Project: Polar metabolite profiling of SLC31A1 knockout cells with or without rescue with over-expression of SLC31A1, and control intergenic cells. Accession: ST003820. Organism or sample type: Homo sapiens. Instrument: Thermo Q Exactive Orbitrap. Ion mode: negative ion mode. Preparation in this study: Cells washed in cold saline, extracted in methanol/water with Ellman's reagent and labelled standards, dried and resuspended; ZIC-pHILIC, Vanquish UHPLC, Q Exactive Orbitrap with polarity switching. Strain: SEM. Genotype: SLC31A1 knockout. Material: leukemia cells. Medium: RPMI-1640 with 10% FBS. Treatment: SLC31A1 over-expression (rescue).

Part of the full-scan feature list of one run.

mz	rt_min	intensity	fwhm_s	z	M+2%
368.088	8.98	4.9e6	8	-	-
94.981	9.01	7.4e6	5	-	-
88.040	9.09	4.3e6	11	-	-
153.997	9.11	2.8e7	11	-	-
94.981	9.14	2.4e7	10	-	-
355.918	9.14	8.4e6	9	1	6
139.985	9.14	5.0e6	18	-	-
153.997	9.27	3.3e7	13	-	-
171.041	9.30	5.2e6	11	1	-
145.062	9.33	4.9e7	13	1	1
165.019	9.33	1.0e7	13	1	-
195.051	9.35	7.8e6	13	1	-
662.103	9.35	5.6e6	14	1	7
540.055	9.35	5.2e6	13	1	3
217.035	9.38	1.4e7	13	1	-
456.087	9.40	6.2e6	15	1	9
124.007	9.41	7.1e7	14	1	4
131.046	9.41	1.2e7	6	-	-
94.981	9.43	3.9e7	18	-	-
466.124	9.43	6.4e6	11	1	3
341.109	9.45	1.1e7	14	1	-
153.997	9.49	3.8e7	6	-	-
131.046	9.49	1.8e7	8	1	-
94.981	9.51	4.2e7	6	-	-
188.056	9.54	2.2e7	11	1	1
161.046	9.54	7.7e6	11	1	-
272.883	9.61	6.6e6	14	-	-
116.929	9.62	4.9e6	37	-	-
194.906	9.65	2.3e7	21	-	-
94.981	9.67	3.8e7	49	-	-
329.902	9.67	9.9e6	7	1	6
182.010	9.70	1.1e7	14	1	-
229.976	9.70	9.2e6	10	1	4
138.020	9.70	4.5e6	13	1	-
153.997	9.75	4.3e7	8	-	-
174.041	9.78	1.1e8	5	-	-
297.912	9.78	1.4e7	16	1	6
104.035	9.78	6.3e6	14	1	-
129.019	9.78	5.1e6	26	1	-
245.971	9.78	4.6e6	8	-	-
183.971	9.78	4.5e6	18	-	-
214.049	9.81	1.8e7	13	1	6
74.025	9.81	8.2e6	14	-	-
174.041	9.86	2.3e8	6	1	-
315.081	9.86	4.7e6	11	1	-
329.112	9.88	8.4e6	9	1	-
146.046	9.89	4.8e8	13	1	1
128.035	9.89	8.1e7	21	1	1
96.970	9.89	2.8e7	16	-	-
182.059	9.89	2.6e7	16	1	1
102.056	9.89	2.5e7	13	1	-
244.059	9.89	1.7e7	14	1	9
130.051	9.89	1.4e7	10	1	-
168.043	9.89	1.1e7	14	1	-
218.035	9.89	4.4e6	14	-	-
152.060	9.89	4.4e6	11	-	-
218.067	9.94	9.4e6	13	1	-
147.030	9.97	8.8e6	11	1	-
106.996	9.99	5.1e6	27	-	-
132.030	10.02	1.4e7	13	1	-
503.055	10.07	1.0e8	13	1	8
304.061	10.07	2.4e7	13	1	4
506.059	10.07	6.2e6	13	-	-
153.997	10.10	6.0e7	29	-	-
221.030	10.10	4.8e6	11	-	-
171.006	10.12	2.3e7	14	-	-
106.996	10.12	5.8e6	40	-	-
270.932	10.15	7.3e6	10	-	-
426.023	10.17	1.7e7	12	1	4
194.906	10.20	7.4e6	32	-	-
279.939	10.23	1.4e7	19	-	-
164.056	10.23	9.0e6	11	1	-
133.014	10.26	8.8e6	11	1	-
277.944	10.28	1.6e8	19	1	1
129.019	10.28	1.2e7	6	-	-
606.076	10.30	2.4e7	14	1	-
117.019	10.34	1.1e7	13	1	-
147.030	10.36	4.0e7	21	1	1
153.997	10.47	3.9e7	8	-	-
191.020	10.47	2.4e7	16	1	-
129.019	10.47	2.1e7	11	1	1
228.945	10.47	5.4e6	16	-	-
409.044	10.49	1.1e7	10	1	3
391.033	10.49	9.4e6	10	1	4
87.009	10.50	6.9e6	13	1	-
145.014	10.52	2.5e7	8	1	1
105.019	10.52	7.3e6	8	-	-
407.028	10.55	3.2e7	13	1	2
75.009	10.55	1.6e7	6	-	-
425.039	10.57	1.5e7	12	1	3
406.032	10.57	7.8e6	13	-	-
101.024	10.58	1.3e7	13	1	-
423.023	10.60	5.8e7	10	1	-
163.025	10.60	3.6e7	13	1	1
94.981	10.60	3.4e7	11	-	-
207.015	10.60	2.9e7	13	1	1
244.940	10.60	1.5e7	12	-	-
422.027	10.60	1.4e7	10	-	-
306.940	10.60	1.1e7	11	1	2
245.971	10.74	3.5e7	11	1	4
395.027	10.76	6.6e6	12	1	4
153.997	10.76	4.0e7	26	-	-
377.017	10.76	1.2e7	8	1	3
106.996	10.76	5.0e6	16	-	-
103.004	10.76	4.4e6	11	-	-
276.929	10.78	9.9e6	22	1	3
96.970	10.82	1.0e7	16	-	-
105.019	10.84	9.2e7	11	1	-
179.056	10.84	5.9e7	6	-	-
363.002	10.87	2.8e8	10	1	3
362.006	10.87	6.7e7	11	-	-
177.004	10.87	1.6e7	19	1	2
133.014	10.90	1.1e8	11	1	1
275.022	10.90	8.9e6	8	1	2
168.991	10.90	6.7e6	13	-	-
319.012	10.92	7.3e7	10	1	3
318.015	10.92	1.8e7	10	-	-
115.004	10.92	1.3e7	11	-	-
179.056	10.95	8.8e7	10	1	1
365.053	10.95	2.3e7	9	1	3
349.022	10.95	1.3e7	13	1	-
364.057	10.95	5.9e6	9	-	-
161.046	10.95	5.0e6	13	1	-
291.017	10.95	4.6e6	13	1	-
105.019	10.98	8.5e7	16	-	-
545.969	11.03	5.7e6	14	1	15
426.023	11.03	5.4e6	10	1	6
106.996	11.03	5.3e6	6	-	-
505.989	11.05	8.8e7	12	1	3
263.475	11.05	1.5e7	13	2	-
527.958	11.06	2.9e7	13	1	15
136.033	11.11	5.5e6	6	-	-
392.016	11.14	2.2e7	18	-	-
393.012	11.16	8.7e7	18	1	3
377.017	11.16	8.2e6	10	1	3
423.023	11.19	3.5e8	16	-	-
422.027	11.19	8.7e7	15	-	-
565.049	11.19	1.5e7	13	1	5
135.030	11.22	1.9e8	19	-	-
207.015	11.22	3.7e7	19	1	2
424.026	11.24	4.8e7	15	1	2
153.997	11.30	4.6e7	21	-	-
106.996	11.32	5.9e6	19	-	-
128.035	11.38	2.3e7	136	-	-
276.929	11.40	6.8e6	14	1	4
106.996	11.46	7.3e6	6	-	-
94.981	11.51	3.2e7	18	-	-
261.949	11.56	5.4e7	16	-	-
263.944	11.56	4.6e6	16	1	3
94.981	11.59	3.3e7	6	-	-
335.007	11.62	1.9e7	10	1	3
306.940	11.62	1.2e7	40	1	2
237.025	11.62	8.8e6	14	1	-
334.011	11.62	4.3e6	10	-	-
118.999	11.64	2.5e7	11	1	1
153.997	11.75	5.4e7	27	-	-
194.906	11.75	7.4e6	23	-	-
297.912	11.75	4.4e6	37	-	-
252.983	11.82	1.3e7	8	1	3
330.961	11.82	6.7e6	7	1	7
313.004	11.82	5.9e6	12	-	-
94.981	11.83	3.2e7	24	-	-
360.971	11.83	8.8e6	11	1	5
106.996	11.83	7.5e6	27	-	-
282.994	11.86	3.3e7	13	1	3
365.017	11.86	1.1e7	6	1	2
281.997	11.86	8.3e6	13	-	-
395.027	11.86	7.5e6	8	1	2
87.009	11.86	6.7e6	6	1	-
149.009	11.88	1.9e7	11	1	2
307.012	11.88	1.9e7	14	1	3
88.988	11.88	1.4e7	5	-	-
306.015	11.88	4.6e6	13	-	-
336.026	11.90	9.7e6	7	-	-
337.022	11.91	4.0e7	7	1	3
367.033	11.91	2.7e7	8	1	3
165.040	11.91	8.5e6	14	1	-
366.037	11.91	6.9e6	8	-	-
397.043	11.91	5.3e6	10	1	5
179.020	11.94	2.0e7	11	1	-
611.146	11.97	4.5e6	11	1	10
276.005	11.98	6.7e6	8	-	-
277.001	11.99	3.0e7	8	1	2
233.011	11.99	4.6e6	8	1	2
148.955	12.02	8.0e6	11	-	-
220.940	12.04	3.5e7	10	1	3
298.917	12.04	1.9e7	8	-	-
88.988	12.05	1.5e8	6	1	1
210.972	12.07	9.8e6	14	-	-
88.988	12.10	9.9e7	6	-	-
288.950	12.10	1.6e7	11	-	-
504.931	12.10	6.9e6	13	1	16
482.962	12.12	2.2e7	12	1	3
270.939	12.12	5.9e6	10	-	-
138.971	12.18	1.3e7	6	-	-
204.999	12.18	5.1e6	11	1	-
123.999	12.21	5.2e6	48	-	-
235.010	12.21	4.6e6	11	-	-
96.960	12.23	2.0e7	10	-	-
194.927	12.23	1.7e7	10	-	-
